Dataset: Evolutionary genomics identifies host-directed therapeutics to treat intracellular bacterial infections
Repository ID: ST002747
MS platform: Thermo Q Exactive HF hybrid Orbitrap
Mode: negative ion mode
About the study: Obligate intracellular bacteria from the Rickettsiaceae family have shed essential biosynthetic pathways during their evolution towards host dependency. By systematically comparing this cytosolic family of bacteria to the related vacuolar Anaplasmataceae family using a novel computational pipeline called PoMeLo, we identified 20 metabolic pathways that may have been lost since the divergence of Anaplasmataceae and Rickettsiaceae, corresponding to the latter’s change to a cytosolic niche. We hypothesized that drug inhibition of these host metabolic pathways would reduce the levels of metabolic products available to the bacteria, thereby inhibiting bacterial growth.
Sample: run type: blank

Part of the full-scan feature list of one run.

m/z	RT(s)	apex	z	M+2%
226.927	634	2.9e5	-	-
146.961	634	1.9e5	-	-
191.946	634	1.2e5	-	-
310.880	634	1.2e5	-	-
388.874	634	6.1e4	-	-
164.927	635	1.3e5	-	-
248.909	635	6.9e4	-	-
126.905	635	6.9e5	-	-
87.009	637	3.0e5	-	-
310.931	638	5.1e4	-	-
126.905	638	7.1e5	-	-
174.999	638	6.3e4	-	-
174.912	639	5.5e4	-	-
126.905	642	7.1e5	-	-
290.436	645	5.0e4	-	-
575.630	645	5.3e4	2	-
597.151	646	8.4e4	2	-
126.905	648	7.2e5	-	-
401.416	648	1.4e5	-	-
91.019	648	1.7e5	-	-
126.905	649	7.2e5	-	-
90.987	649	1.7e5	-	-
87.009	653	2.9e5	-	-
126.905	653	7.3e5	-	-
78.959	653	8.8e4	-	-
61.988	655	7.1e5	-	-
61.988	656	7.4e5	-	-
87.009	656	3.0e5	-	-
78.959	656	9.3e4	-	-
198.923	659	5.7e4	-	-
87.009	660	3.0e5	-	-
154.933	661	5.0e4	-	-
126.905	662	7.3e5	-	-
146.939	662	4.6e5	-	-
78.959	664	9.2e4	-	-
87.009	665	3.1e5	-	-
78.959	667	8.7e4	-	-
126.905	670	7.1e5	-	-
90.988	670	1.9e5	-	-
87.009	672	3.0e5	-	-
170.833	674	6.6e4	-	-
87.009	678	3.3e5	-	-
78.959	678	9.9e4	-	-
102.949	679	1.1e5	-	-
236.889	681	5.3e4	-	-
116.928	683	2.9e5	-	-
87.009	684	3.2e5	-	-
87.009	688	3.4e5	-	-
87.009	694	3.7e5	-	-
91.008	697	6.3e4	-	-
126.905	698	7.3e5	-	-
87.009	698	3.6e5	-	-
178.978	699	6.2e5	1	2
206.973	699	5.8e5	-	-
78.959	701	1.0e5	-	-
87.009	702	3.7e5	-	-
181.977	702	6.3e4	-	-
90.987	708	1.8e5	-	-
87.009	716	3.8e5	-	-
78.959	716	9.4e4	-	-
